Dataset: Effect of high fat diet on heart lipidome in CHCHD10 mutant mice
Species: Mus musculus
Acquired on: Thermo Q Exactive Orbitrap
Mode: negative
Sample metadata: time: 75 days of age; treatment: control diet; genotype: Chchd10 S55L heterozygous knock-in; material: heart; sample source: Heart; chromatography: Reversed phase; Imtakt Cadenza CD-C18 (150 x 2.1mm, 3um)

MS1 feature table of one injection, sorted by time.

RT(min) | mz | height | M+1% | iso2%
15.16 | 843.478 | 8.3e4 | - | -
15.16 | 750.541 | 7.3e4 | 47 | -
15.16 | 871.534 | 6.7e4 | - | -
15.16 | 865.458 | 4.4e4 | - | -
15.18 | 795.519 | 1.8e5 | 60 | -
15.20 | 821.471 | 9.7e4 | 53 | -
15.22 | 804.480 | 2.7e5 | 45 | 29
15.22 | 893.561 | 7.7e4 | - | -
15.22 | 1081.480 | 4.3e4 | - | -
15.24 | 901.508 | 1.4e5 | - | -
15.24 | 969.495 | 7.5e4 | - | -
15.24 | 954.505 | 6.1e4 | 66 | -
15.24 | 903.509 | 4.7e4 | - | -
15.24 | 1540.060 | 4.4e4 | - | -
15.26 | 900.576 | 2.1e5 | 62 | -
15.26 | 978.509 | 1.3e5 | - | -
15.26 | 798.537 | 7.9e4 | - | -
15.26 | 1047.511 | 7.7e4 | - | -
15.26 | 1046.495 | 4.7e4 | - | -
15.26 | 854.590 | 4.7e4 | - | -
15.28 | 1030.524 | 1.6e5 | 99 | -
15.28 | 952.508 | 1.0e5 | - | -
15.28 | 980.526 | 9.7e4 | - | -
15.28 | 1026.512 | 6.5e4 | - | -
15.28 | 379.268 | 5.9e4 | - | -
15.28 | 874.483 | 5.2e4 | - | -
15.29 | 823.550 | 4.4e5 | - | -
15.29 | 959.526 | 8.2e4 | - | -
15.29 | 1042.483 | 8.2e4 | - | -
15.29 | 1569.072 | 6.4e4 | - | -
15.29 | 250.144 | 4.2e4 | - | -
15.31 | 956.518 | 4.2e5 | 53 | -
15.31 | 910.520 | 3.5e5 | - | -
15.31 | 797.534 | 1.4e5 | - | -
15.31 | 1013.495 | 1.3e5 | 72 | -
15.31 | 967.639 | 1.1e5 | 60 | -
15.31 | 858.566 | 9.1e4 | - | -
15.31 | 1518.052 | 8.8e4 | 86 | -
15.31 | 947.521 | 6.0e4 | 78 | -
15.31 | 870.585 | 5.8e4 | 88 | -
